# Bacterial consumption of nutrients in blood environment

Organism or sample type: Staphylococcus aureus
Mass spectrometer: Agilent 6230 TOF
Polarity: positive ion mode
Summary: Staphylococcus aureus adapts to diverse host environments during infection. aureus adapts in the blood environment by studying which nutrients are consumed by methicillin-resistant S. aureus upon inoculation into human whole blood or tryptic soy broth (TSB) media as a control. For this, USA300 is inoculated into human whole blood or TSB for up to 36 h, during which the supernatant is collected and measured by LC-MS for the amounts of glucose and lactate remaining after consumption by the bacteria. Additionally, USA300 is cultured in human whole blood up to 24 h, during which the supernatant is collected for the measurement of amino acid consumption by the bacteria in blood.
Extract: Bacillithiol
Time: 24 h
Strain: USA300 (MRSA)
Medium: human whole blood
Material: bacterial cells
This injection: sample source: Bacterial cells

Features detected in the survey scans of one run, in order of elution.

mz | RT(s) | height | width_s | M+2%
276.099 | 1171 | 8.8e3 | 5 | -
159.011 | 1173 | 2.2e4 | 57 | -
185.598 | 1173 | 1.2e4 | 28 | -
228.098 | 1174 | 3.2e4 | 173 | -
188.058 | 1174 | 1.7e4 | 15 | -
236.119 | 1174 | 1.1e4 | 8 | -
223.099 | 1176 | 2.2e4 | 160 | -
248.090 | 1176 | 1.4e4 | 28 | -
299.097 | 1176 | 8.4e3 | 10 | -
362.978 | 1176 | 8.1e3 | 25 | -
254.115 | 1177 | 9.4e3 | 20 | -
132.081 | 1178 | 2.9e4 | 23 | -
172.088 | 1178 | 1.1e4 | 49 | -
232.106 | 1179 | 1.7e4 | 29 | -
323.155 | 1179 | 9.4e3 | 23 | -
147.003 | 1179 | 8.7e3 | 19 | -
233.079 | 1180 | 1.5e4 | 6 | -
327.126 | 1180 | 1.3e4 | 6 | -
325.156 | 1180 | 8.3e3 | 14 | -
279.118 | 1181 | 1.5e4 | 24 | -
219.058 | 1181 | 9.4e3 | 9 | -
189.064 | 1181 | 8.7e3 | 11 | -
321.029 | 1181 | 8.5e3 | 22 | -
322.189 | 1183 | 1.7e4 | 29 | -
337.054 | 1183 | 1.4e4 | 39 | -
185.596 | 1183 | 1.0e4 | 12 | -
212.102 | 1183 | 9.6e3 | 75 | -
195.097 | 1184 | 3.9e4 | 55 | -
171.088 | 1184 | 2.1e4 | 117 | -
233.076 | 1184 | 1.7e4 | 25 | -
252.988 | 1184 | 9.5e3 | 12 | -
235.105 | 1185 | 1.5e4 | 18 | -
272.097 | 1185 | 1.2e4 | 21 | -
305.117 | 1185 | 1.2e4 | 57 | -
104.060 | 1185 | 9.6e3 | 21 | -
276.093 | 1185 | 9.3e3 | 24 | -
224.102 | 1185 | 9.1e3 | 18 | -
115.550 | 1185 | 8.0e3 | 132 | -
269.117 | 1186 | 4.9e4 | 11 | -
172.087 | 1186 | 1.1e4 | 30 | -
280.171 | 1188 | 1.2e4 | 9 | -
272.104 | 1188 | 1.0e4 | 10 | -
191.070 | 1189 | 1.9e4 | 149 | -
325.151 | 1189 | 9.1e3 | 12 | -
266.109 | 1189 | 8.4e3 | 25 | -
323.162 | 1191 | 9.2e3 | 11 | -
108.106 | 1192 | 9.6e3 | 26 | -
199.127 | 1193 | 8.5e3 | 18 | -
280.174 | 1194 | 1.2e4 | 8 | -
273.082 | 1195 | 1.1e4 | 21 | -
327.133 | 1196 | 1.3e4 | 20 | -
278.214 | 1197 | 1.6e4 | 55 | -
297.152 | 1198 | 1.2e4 | 16 | -
296.156 | 1198 | 9.2e3 | 118 | -
223.102 | 1200 | 2.1e4 | 19 | -
307.119 | 1200 | 1.6e4 | 55 | -
205.060 | 1202 | 1.6e4 | 11 | -
232.106 | 1203 | 1.7e4 | 36 | -
199.084 | 1203 | 1.2e4 | 17 | -
279.118 | 1204 | 1.4e4 | 9 | -
142.068 | 1204 | 1.1e4 | 32 | -
323.155 | 1204 | 9.1e3 | 6 | -
293.128 | 1205 | 2.3e4 | 14 | -
154.071 | 1205 | 8.0e3 | 69 | -
322.184 | 1206 | 1.4e4 | 12 | -
216.085 | 1207 | 8.9e3 | 9 | -
315.031 | 1208 | 1.1e4 | 7 | -
196.095 | 1209 | 1.7e4 | 104 | -
254.113 | 1209 | 1.0e4 | 31 | -
281.130 | 1210 | 1.3e4 | 43 | -
323.161 | 1210 | 9.4e3 | 15 | -
327.130 | 1211 | 1.4e4 | 9 | -
234.112 | 1211 | 1.4e4 | 66 | -
212.105 | 1211 | 1.1e4 | 23 | -
362.980 | 1211 | 8.7e3 | 23 | -
132.080 | 1212 | 3.0e4 | 66 | -
319.138 | 1212 | 9.5e3 | 166 | -
142.071 | 1213 | 1.1e4 | 7 | -
322.190 | 1214 | 1.6e4 | 10 | -
280.171 | 1214 | 1.2e4 | 19 | -
252.990 | 1214 | 9.9e3 | 57 | -
276.090 | 1214 | 8.8e3 | 9 | -
92.067 | 1215 | 1.6e4 | 25 | -
327.135 | 1216 | 1.4e4 | 22 | -
312.151 | 1216 | 1.0e4 | 169 | -
295.209 | 1217 | 1.9e4 | 248 | -
189.066 | 1218 | 8.4e3 | 12 | -
316.977 | 1218 | 8.0e3 | 31 | -
297.152 | 1220 | 1.2e4 | 6 | -
233.080 | 1221 | 1.5e4 | 4 | -
189.061 | 1221 | 9.1e3 | 23 | -
212.101 | 1221 | 8.9e3 | 10 | -
276.090 | 1221 | 8.5e3 | 7 | -
270.116 | 1222 | 1.3e4 | 61 | -
337.054 | 1222 | 1.3e4 | 44 | -
142.066 | 1222 | 1.1e4 | 18 | -
315.030 | 1222 | 1.1e4 | 19 | -
276.095 | 1223 | 8.6e3 | 28 | -
200.054 | 1224 | 1.3e4 | 9 | -
248.084 | 1225 | 1.3e4 | 11 | -
280.169 | 1225 | 1.2e4 | 10 | -
236.119 | 1225 | 1.1e4 | 23 | -
277.124 | 1226 | 1.1e4 | 15 | -
240.124 | 1226 | 1.0e4 | 47 | -
266.109 | 1226 | 8.6e3 | 9 | -
325.153 | 1226 | 8.6e3 | 37 | -
112.552 | 1227 | 1.6e4 | 57 | -
323.158 | 1228 | 1.0e4 | 48 | -
295.207 | 1230 | 2.0e4 | 24 | -
279.126 | 1230 | 1.4e4 | 16 | -
327.132 | 1231 | 1.3e4 | 6 | -
233.076 | 1232 | 1.8e4 | 9 | -
262.097 | 1232 | 1.3e4 | 15 | -
132.102 | 1233 | 1.8e4 | 8 | -
273.080 | 1233 | 1.1e4 | 12 | -
321.030 | 1233 | 8.9e3 | 17 | -
246.066 | 1234 | 2.3e4 | 26 | -
219.137 | 1234 | 8.0e3 | 27 | -
235.102 | 1235 | 1.5e4 | 13 | -
175.041 | 1235 | 9.0e3 | 13 | -
293.129 | 1236 | 2.5e4 | 109 | -
297.147 | 1236 | 1.2e4 | 5 | -
232.105 | 1237 | 1.6e4 | 18 | -
327.135 | 1237 | 1.5e4 | 29 | -
281.126 | 1237 | 1.3e4 | 5 | -
212.101 | 1237 | 8.8e3 | 7 | -
266.112 | 1237 | 8.4e3 | 16 | -
270.120 | 1238 | 1.2e4 | 14 | -
172.089 | 1238 | 1.1e4 | 32 | -
199.127 | 1238 | 8.7e3 | 41 | -
322.184 | 1239 | 1.6e4 | 24 | -
278.201 | 1239 | 1.6e4 | 11 | -
277.128 | 1239 | 1.2e4 | 16 | -
302.972 | 1241 | 1.1e4 | 44 | -
172.087 | 1242 | 1.1e4 | 26 | -
159.012 | 1243 | 2.2e4 | 32 | -
233.081 | 1243 | 1.7e4 | 24 | -
192.073 | 1244 | 1.5e4 | 33 | -
273.088 | 1244 | 1.1e4 | 11 | -
182.096 | 1245 | 2.0e4 | 18 | -
130.536 | 1245 | 8.6e3 | 274 | -
280.174 | 1246 | 1.3e4 | 14 | -
315.031 | 1246 | 1.1e4 | 6 | -
236.121 | 1247 | 1.1e4 | 8 | -
234.113 | 1248 | 1.4e4 | 34 | -
337.051 | 1248 | 1.2e4 | 12 | -
276.093 | 1248 | 9.8e3 | 32 | -
270.116 | 1249 | 1.3e4 | 6 | -
268.125 | 1249 | 1.1e4 | 281 | -
394.992 | 1250 | 1.0e4 | 182 | -
246.067 | 1251 | 2.4e4 | 24 | -
246.123 | 1251 | 1.6e4 | 125 | -
235.106 | 1251 | 1.5e4 | 38 | -
189.066 | 1253 | 8.7e3 | 23 | -
198.109 | 1254 | 2.4e4 | 161 | -
278.214 | 1254 | 1.7e4 | 22 | -
229.054 | 1256 | 2.0e4 | 166 | -
269.119 | 1257 | 5.2e4 | 11 | -
200.007 | 1257 | 1.8e4 | 15 | -
325.153 | 1257 | 8.9e3 | 9 | -
307.120 | 1259 | 1.6e4 | 20 | -
352.958 | 1259 | 9.9e3 | 9 | -
252.991 | 1259 | 8.8e3 | 11 | -
279.123 | 1260 | 1.6e4 | 22 | -
322.184 | 1261 | 1.7e4 | 17 | -
92.067 | 1261 | 1.7e4 | 31 | -
280.171 | 1261 | 1.2e4 | 8 | -
159.012 | 1262 | 2.0e4 | 12 | -
235.103 | 1262 | 1.7e4 | 13 | -
273.082 | 1262 | 1.1e4 | 13 | -
321.027 | 1262 | 9.2e3 | 119 | -
369.064 | 1262 | 8.4e3 | 30 | -
297.154 | 1264 | 1.5e4 | 30 | -
280.174 | 1264 | 1.3e4 | 18 | -
199.093 | 1264 | 1.2e4 | 7 | -
224.104 | 1264 | 8.8e3 | 15 | -
254.113 | 1265 | 1.1e4 | 16 | -
325.158 | 1265 | 1.0e4 | 42 | -
246.075 | 1267 | 2.5e4 | 12 | -
323.155 | 1267 | 1.0e4 | 27 | -
281.132 | 1268 | 1.3e4 | 28 | -
337.051 | 1268 | 1.3e4 | 8 | -
252.988 | 1268 | 9.9e3 | 20 | -
241.096 | 1269 | 3.8e4 | 87 | -
295.207 | 1269 | 2.0e4 | 16 | -
270.118 | 1269 | 1.3e4 | 11 | -
316.977 | 1269 | 8.3e3 | 8 | -
325.153 | 1270 | 9.7e3 | 9 | -
266.113 | 1270 | 8.8e3 | 21 | -
200.055 | 1271 | 1.4e4 | 6 | -
293.134 | 1272 | 2.9e4 | 34 | -
285.113 | 1272 | 1.8e4 | 101 | -
246.123 | 1272 | 1.6e4 | 19 | -
234.111 | 1272 | 1.4e4 | 17 | -
280.167 | 1272 | 1.2e4 | 8 | -
310.197 | 1272 | 1.2e4 | 19 | -
175.036 | 1272 | 1.0e4 | 9 | -
307.120 | 1273 | 1.5e4 | 4 | -
252.990 | 1273 | 9.2e3 | 8 | -
276.096 | 1273 | 8.7e3 | 7 | -
246.067 | 1275 | 2.4e4 | 15 | -
159.012 | 1275 | 2.1e4 | 24 | -
362.980 | 1275 | 8.5e3 | 30 | -
352.956 | 1276 | 1.2e4 | 120 | -
216.084 | 1276 | 9.8e3 | 26 | -
196.096 | 1277 | 1.6e4 | 33 | -
142.072 | 1277 | 1.0e4 | 12 | -
299.103 | 1277 | 8.3e3 | 12 | -
145.007 | 1277 | 7.9e3 | 135 | -
182.096 | 1278 | 2.1e4 | 37 | -
337.054 | 1278 | 1.4e4 | 15 | -
278.141 | 1278 | 1.1e4 | 9 | -
199.084 | 1279 | 1.2e4 | 11 | -
288.114 | 1279 | 1.2e4 | 52 | -
154.073 | 1279 | 8.4e3 | 6 | -
291.106 | 1280 | 1.2e4 | 110 | -
188.059 | 1281 | 1.9e4 | 313 | -
307.122 | 1281 | 1.6e4 | 10 | -
248.091 | 1281 | 1.5e4 | 23 | -
272.101 | 1281 | 1.2e4 | 111 | -
276.092 | 1281 | 9.4e3 | 12 | -
147.004 | 1281 | 9.3e3 | 16 | -
266.112 | 1281 | 9.3e3 | 20 | -
92.067 | 1282 | 1.5e4 | 17 | -
276.991 | 1282 | 9.5e3 | 153 | -
277.126 | 1283 | 1.4e4 | 15 | -
315.031 | 1283 | 1.1e4 | 7 | -
281.135 | 1284 | 1.5e4 | 14 | -
323.153 | 1284 | 1.1e4 | 7 | -
189.064 | 1284 | 9.9e3 | 17 | -
262.098 | 1285 | 1.4e4 | 47 | -
147.003 | 1286 | 8.5e3 | 54 | -
279.691 | 1287 | 1.8e4 | 274 | -
315.025 | 1287 | 1.1e4 | 6 | -
212.104 | 1287 | 1.1e4 | 23 | -
206.150 | 1288 | 1.5e4 | 22 | -
219.057 | 1288 | 1.0e4 | 159 | -
216.088 | 1288 | 1.0e4 | 8 | -
154.072 | 1288 | 7.9e3 | 26 | -
263.095 | 1289 | 2.3e4 | 174 | -
192.072 | 1289 | 1.4e4 | 35 | -
299.105 | 1289 | 7.9e3 | 12 | -
262.103 | 1290 | 1.4e4 | 5 | -
302.972 | 1290 | 1.2e4 | 35 | -
273.082 | 1290 | 1.1e4 | 18 | -
200.028 | 1291 | 1.7e4 | 6 | -
268.125 | 1291 | 1.2e4 | 69 | -
113.046 | 1292 | 1.1e4 | 164 | -
369.065 | 1292 | 8.3e3 | 91 | -
246.076 | 1294 | 2.3e4 | 4 | -
279.127 | 1294 | 1.7e4 | 25 | -
307.123 | 1294 | 1.6e4 | 26 | -
288.113 | 1294 | 1.3e4 | 110 | -
305.119 | 1294 | 1.3e4 | 56 | -
185.598 | 1295 | 1.3e4 | 107 | -
199.081 | 1295 | 1.2e4 | 10 | -
337.054 | 1296 | 1.4e4 | 11 | -
270.117 | 1296 | 1.3e4 | 25 | -
321.025 | 1296 | 8.1e3 | 9 | -
252.987 | 1297 | 1.2e4 | 41 | -
351.182 | 1297 | 8.7e3 | 36 | -
232.107 | 1298 | 1.7e4 | 25 | -
281.131 | 1298 | 1.5e4 | 9 | -
142.069 | 1298 | 1.2e4 | 105 | -
146.574 | 1299 | 8.3e3 | 80 | -
351.170 | 1299 | 8.3e3 | 11 | -
76.038 | 1300 | 2.1e4 | 8 | -
285.113 | 1300 | 1.8e4 | 24 | -
212.102 | 1300 | 1.1e4 | 17 | -
328.969 | 1300 | 1.1e4 | 255 | -
266.117 | 1301 | 8.9e3 | 14 | -
159.011 | 1303 | 1.8e4 | 9 | -
240.127 | 1303 | 1.2e4 | 22 | -
224.106 | 1303 | 9.4e3 | 41 | -
189.060 | 1303 | 9.0e3 | 20 | -
278.146 | 1304 | 1.1e4 | 27 | -
175.040 | 1304 | 1.0e4 | 8 | -
285.115 | 1305 | 1.8e4 | 94 | -
189.065 | 1305 | 9.0e3 | 12 | -
233.084 | 1306 | 1.8e4 | 43 | -
175.030 | 1306 | 9.8e3 | 19 | -
264.115 | 1306 | 8.2e3 | 14 | -
223.102 | 1307 | 2.5e4 | 106 | -
216.087 | 1307 | 9.8e3 | 17 | -
104.059 | 1307 | 9.5e3 | 34 | -
246.122 | 1308 | 1.6e4 | 11 | -
297.159 | 1308 | 1.6e4 | 9 | -
158.083 | 1308 | 1.6e4 | 492 | -
272.105 | 1308 | 1.1e4 | 8 | -
280.167 | 1309 | 1.4e4 | 16 | -
254.117 | 1309 | 1.2e4 | 43 | -
113.048 | 1309 | 9.7e3 | 12 | -
279.132 | 1310 | 1.8e4 | 21 | -
248.096 | 1310 | 1.3e4 | 7 | -
206.152 | 1311 | 1.4e4 | 6 | -
337.055 | 1311 | 1.2e4 | 24 | -
150.123 | 1311 | 1.2e4 | 363 | -
172.088 | 1312 | 1.2e4 | 48 | -
264.114 | 1312 | 8.4e3 | 16 | -
362.981 | 1313 | 8.7e3 | 57 | -
199.085 | 1314 | 1.2e4 | 13 | -
176.043 | 1314 | 1.1e4 | 77 | -
307.127 | 1315 | 1.7e4 | 10 | -
280.174 | 1315 | 1.4e4 | 8 | -
266.111 | 1315 | 9.7e3 | 22 | -
278.144 | 1316 | 1.2e4 | 8 | -
310.191 | 1316 | 1.1e4 | 13 | -
248.084 | 1317 | 1.4e4 | 5 | -
270.119 | 1317 | 1.3e4 | 17 | -
236.114 | 1318 | 1.3e4 | 8 | -
212.103 | 1318 | 1.1e4 | 9 | -
121.554 | 1319 | 8.1e3 | 27 | -
254.120 | 1320 | 1.2e4 | 16 | -
212.108 | 1320 | 9.9e3 | 47 | -
192.075 | 1321 | 1.4e4 | 21 | -
182.098 | 1322 | 2.3e4 | 22 | -
292.146 | 1322 | 9.4e3 | 26 | -
278.213 | 1323 | 1.8e4 | 84 | -
159.012 | 1323 | 1.7e4 | 14 | -
291.111 | 1323 | 1.3e4 | 125 | -
172.031 | 1324 | 1.6e4 | 100 | -
236.122 | 1324 | 1.3e4 | 31 | -
210.101 | 1325 | 2.7e4 | 456 | -
277.131 | 1325 | 1.7e4 | 31 | -
273.089 | 1325 | 1.2e4 | 12 | -
351.179 | 1325 | 1.0e4 | 10 | -
189.062 | 1325 | 8.7e3 | 7 | -
321.031 | 1325 | 7.9e3 | 10 | -
269.121 | 1326 | 5.5e4 | 30 | -
213.103 | 1326 | 2.0e4 | 37 | -
262.102 | 1327 | 1.5e4 | 24 | -
115.082 | 1328 | 1.5e4 | 10 | -
199.127 | 1328 | 9.7e3 | 84 | -
219.137 | 1328 | 8.0e3 | 14 | -
316.978 | 1329 | 8.1e3 | 18 | -
232.106 | 1330 | 1.8e4 | 37 | -
276.992 | 1330 | 8.9e3 | 24 | -
307.127 | 1331 | 1.6e4 | 51 | -
254.119 | 1331 | 1.1e4 | 9 | -
246.078 | 1332 | 2.4e4 | 22 | -
235.117 | 1332 | 2.1e4 | 25 | -
279.132 | 1332 | 1.9e4 | 8 | -
192.071 | 1332 | 1.5e4 | 9 | -
252.990 | 1332 | 9.8e3 | 13 | -
322.184 | 1333 | 1.5e4 | 21 | -
195.097 | 1334 | 4.5e4 | 140 | -
281.134 | 1334 | 1.6e4 | 10 | -
252.130 | 1334 | 1.6e4 | 13 | -
147.003 | 1334 | 9.6e3 | 84 | -
351.175 | 1335 | 1.1e4 | 34 | -
276.088 | 1337 | 1.0e4 | 15 | -
276.989 | 1337 | 8.9e3 | 13 | -
205.059 | 1338 | 2.0e4 | 206 | -
322.189 | 1339 | 1.7e4 | 54 | -
280.165 | 1340 | 1.3e4 | 22 | -
352.958 | 1340 | 9.8e3 | 18 | -
325.158 | 1342 | 1.3e4 | 69 | -
272.099 | 1342 | 1.1e4 | 8 | -
254.115 | 1342 | 1.0e4 | 14 | -
215.117 | 1343 | 3.0e4 | 230 | -
223.105 | 1343 | 2.5e4 | 65 | -
212.104 | 1343 | 1.0e4 | 7 | -
266.115 | 1343 | 8.6e3 | 23 | -
241.101 | 1344 | 4.0e4 | 84 | -
233.082 | 1345 | 1.7e4 | 6 | -
262.102 | 1345 | 1.7e4 | 22 | -
240.127 | 1345 | 1.3e4 | 72 | -
199.084 | 1345 | 1.2e4 | 4 | -
278.149 | 1345 | 1.2e4 | 10 | -
337.057 | 1345 | 1.2e4 | 18 | -
273.081 | 1345 | 1.0e4 | 13 | -
234.114 | 1346 | 1.7e4 | 126 | -
299.109 | 1346 | 8.0e3 | 33 | -
270.120 | 1347 | 1.3e4 | 23 | -
142.070 | 1347 | 1.2e4 | 24 | -
252.990 | 1347 | 9.8e3 | 14 | -
279.136 | 1348 | 2.0e4 | 61 | -
248.157 | 1349 | 9.6e3 | 11 | -
268.129 | 1350 | 9.9e3 | 9 | -
248.088 | 1351 | 1.4e4 | 19 | -
305.121 | 1351 | 1.3e4 | 36 | -
175.039 | 1351 | 9.8e3 | 8 | -
229.121 | 1353 | 2.6e4 | 124 | -
281.138 | 1353 | 1.6e4 | 39 | -
319.141 | 1354 | 9.6e3 | 50 | -
337.051 | 1355 | 1.1e4 | 16 | -
351.176 | 1355 | 1.1e4 | 9 | -
113.047 | 1355 | 1.1e4 | 38 | -
232.109 | 1356 | 1.8e4 | 9 | -
322.185 | 1357 | 1.7e4 | 20 | -
154.072 | 1357 | 8.2e3 | 49 | -
246.077 | 1358 | 2.3e4 | 7 | -
276.089 | 1358 | 1.0e4 | 27 | -
292.147 | 1358 | 9.5e3 | 62 | -
115.080 | 1359 | 1.4e4 | 11 | -
351.181 | 1359 | 1.1e4 | 24 | -
273.086 | 1359 | 1.1e4 | 26 | -
241.105 | 1360 | 4.0e4 | 9 | -
252.987 | 1360 | 1.0e4 | 54 | -
192.076 | 1361 | 1.4e4 | 32 | -
